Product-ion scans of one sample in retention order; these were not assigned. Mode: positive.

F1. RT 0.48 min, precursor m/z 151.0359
m/z	INTENSITY [%]
82.0138	32
86.9926	100
100.0244	36
105.0036	90
106.0048	24
110.0087	63
118.0350	17
123.0146	28
128.0192	76
146.0296	30

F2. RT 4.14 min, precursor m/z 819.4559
m/z	INTENSITY [%]
133.0857	1
819.4556	100

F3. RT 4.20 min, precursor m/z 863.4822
m/z	INTENSITY [%]
133.0854	1
863.4822	100

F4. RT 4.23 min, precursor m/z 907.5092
m/z	INTENSITY [%]
133.0855	1
907.5087	100

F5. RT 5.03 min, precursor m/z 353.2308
m/z	INTENSITY [%]
105.0717	7
131.0864	4
133.1016	3
143.0857	5
157.1014	4
199.1103	4
259.0824	8
277.0973	8
293.1444	4
353.2300	100

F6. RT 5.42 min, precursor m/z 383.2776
m/z	INTENSITY [%]
109.1008	6
115.0894	5
365.2696	14
383.2780	100

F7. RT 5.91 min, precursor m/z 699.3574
m/z	INTENSITY [%]
398.2410	8
399.2532	1
537.3064	11
538.3073	2
699.3563	100

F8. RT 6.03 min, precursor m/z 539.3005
m/z	INTENSITY [%]
104.1062	14
184.0730	62
423.3259	12
441.3341	100
442.3397	32
459.3454	100
460.3469	34
481.2294	8
536.2918	31
537.2916	9

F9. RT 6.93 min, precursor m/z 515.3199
m/z	INTENSITY [%]
198.9729	8
423.1869	8
478.2560	6
515.3171	100

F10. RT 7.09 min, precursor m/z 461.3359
m/z	INTENSITY [%]
400.3181	100
401.3212	32
402.3250	5
461.3367	59

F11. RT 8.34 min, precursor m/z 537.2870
m/z	INTENSITY [%]
184.8885	4
282.2796	9
299.3062	5
325.2086	3
437.2769	9
509.2908	34
510.2975	13
522.2615	4
537.2864	100

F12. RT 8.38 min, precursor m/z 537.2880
m/z	INTENSITY [%]
184.8861	6
422.2441	5
437.2740	15
509.2966	20
510.2891	13
522.2577	5
537.2858	100

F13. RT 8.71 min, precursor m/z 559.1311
m/z	INTENSITY [%]
184.8879	6
198.9719	4
299.0621	4
301.0636	4
357.0717	4
465.2328	7
486.4332	4
559.1299	100

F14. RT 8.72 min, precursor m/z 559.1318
m/z	INTENSITY [%]
184.8875	9
287.0084	4
357.0640	4
420.3774	5
465.2510	5
488.4455	4
559.1324	100

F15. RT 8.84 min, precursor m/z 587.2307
m/z	INTENSITY [%]
184.8895	7
483.2172	12
484.2263	13
511.2110	10
513.2369	11
514.2242	10
529.2183	8
530.2197	7
543.2404	17
587.2300	100

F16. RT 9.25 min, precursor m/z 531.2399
m/z	INTENSITY [%]
184.8890	7
200.9524	4
329.2446	4
456.2326	3
457.2484	4
458.2413	7
459.2421	4
460.2719	4
529.2255	10
531.2388	100

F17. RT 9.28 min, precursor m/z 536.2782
m/z	INTENSITY [%]
80.9488	11
184.8911	27
282.2807	15
284.8133	10
460.2614	25
477.2383	10
507.2747	17
509.2953	12
533.2523	100
534.2554	72

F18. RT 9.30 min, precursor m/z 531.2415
m/z	INTENSITY [%]
184.8885	8
441.2078	4
442.2165	5
456.2315	17
457.2366	7
458.2483	15
459.2505	5
501.2248	4
529.2233	100
531.2392	91

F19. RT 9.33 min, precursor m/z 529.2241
m/z	INTENSITY [%]
184.8884	6
441.2080	5
442.2109	6
443.2217	3
444.2304	3
456.2295	15
457.2369	6
458.2486	10
459.2478	3
529.2238	100

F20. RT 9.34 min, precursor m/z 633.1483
m/z	INTENSITY [%]
184.8896	3
293.1338	4
494.4953	4
631.4784	4
633.1503	100

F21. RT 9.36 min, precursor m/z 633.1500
m/z	INTENSITY [%]
158.9640	2
184.8900	4
223.0650	3
356.0676	3
357.0758	4
402.2691	2
631.4621	2
633.1514	100

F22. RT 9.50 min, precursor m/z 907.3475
m/z	INTENSITY [%]
907.3499	100

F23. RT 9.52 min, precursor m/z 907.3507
m/z	INTENSITY [%]
226.9529	1
515.1923	1
907.3497	100

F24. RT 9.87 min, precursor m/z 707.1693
m/z	INTENSITY [%]
80.9474	4
184.0723	9
184.8901	7
200.9522	6
223.0622	4
707.1689	100

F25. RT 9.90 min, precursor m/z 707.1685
m/z	INTENSITY [%]
184.0744	6
200.9534	3
216.9249	3
223.0659	3
226.9473	2
301.0663	2
356.0641	3
357.0712	3
373.1078	2
707.1675	100

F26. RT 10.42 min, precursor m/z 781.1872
m/z	INTENSITY [%]
216.9224	4
223.0638	3
226.9527	3
299.0641	3
342.7744	2
355.0707	4
356.0762	4
357.0707	3
361.0244	3
781.1860	100

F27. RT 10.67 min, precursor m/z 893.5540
m/z	INTENSITY [%]
216.9228	6
226.9520	8
539.2413	100
540.2444	29
541.2463	9
614.2493	4
615.2593	18
616.2625	9
617.2616	3
893.5522	28

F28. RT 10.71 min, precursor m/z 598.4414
m/z	INTENSITY [%]
90.9768	3
123.0421	3
158.9644	11
200.9520	8
216.9212	3
226.9509	10
287.1966	5
356.2180	56
357.2216	11
598.4402	100

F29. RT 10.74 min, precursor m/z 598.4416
m/z	INTENSITY [%]
90.9781	12
158.9648	27
184.8885	6
200.9518	22
218.9243	7
226.9520	32
342.2011	7
356.2170	58
357.2190	15
598.4408	100

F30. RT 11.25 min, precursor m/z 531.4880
m/z	INTENSITY [%]
90.9774	37
135.0014	5
158.9641	44
191.0294	6
200.9512	10
226.9516	29
529.3809	6
531.4863	100

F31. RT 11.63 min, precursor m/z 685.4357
m/z	INTENSITY [%]
685.4357	100

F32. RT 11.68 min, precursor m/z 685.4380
m/z	INTENSITY [%]
685.4372	100

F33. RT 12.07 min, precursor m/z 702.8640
m/z	INTENSITY [%]
90.9781	5
158.9650	21
226.9520	100
227.9551	5
228.9552	4
294.9453	4
355.0675	5
362.9253	10
430.9147	5
634.4092	14

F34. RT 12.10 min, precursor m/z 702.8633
m/z	INTENSITY [%]
90.9760	6
158.9635	20
159.9685	3
226.9522	100
228.9589	4
294.9391	9
362.9247	18
430.9141	4
634.4052	16
635.4088	6

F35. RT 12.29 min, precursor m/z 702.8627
m/z	INTENSITY [%]
90.9769	5
158.9644	25
226.9523	100
227.9567	3
294.9382	4
362.9250	18
430.9159	3
634.4106	8
635.4122	3
636.4178	2

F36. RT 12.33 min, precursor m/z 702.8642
m/z	INTENSITY [%]
90.9767	6
158.9649	22
200.9538	3
226.9521	100
227.9560	3
294.9388	3
362.9256	13
430.9136	5
634.4091	11
635.4146	3

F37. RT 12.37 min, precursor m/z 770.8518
m/z	INTENSITY [%]
90.9769	5
158.9641	14
226.9524	100
227.9546	4
294.9398	8
362.9276	24
430.9132	18
431.9168	2
498.9003	2
634.4106	5

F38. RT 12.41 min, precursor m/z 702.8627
m/z	INTENSITY [%]
90.9773	6
158.9644	25
226.9516	100
227.9548	4
294.9376	5
362.9254	13
430.9154	6

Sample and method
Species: Kyphosus
Instrument: maXis
Material: gut digesta
Gut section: hindgut 2
Method: polar C18, ESI positive, DDA, maXis HD
Extract: 50% MeOH/H2O
Title: Fishgut Samples from Kona June 2019
Tags: fish, gut, GI tract, pyloric caecum, stomach
Accession: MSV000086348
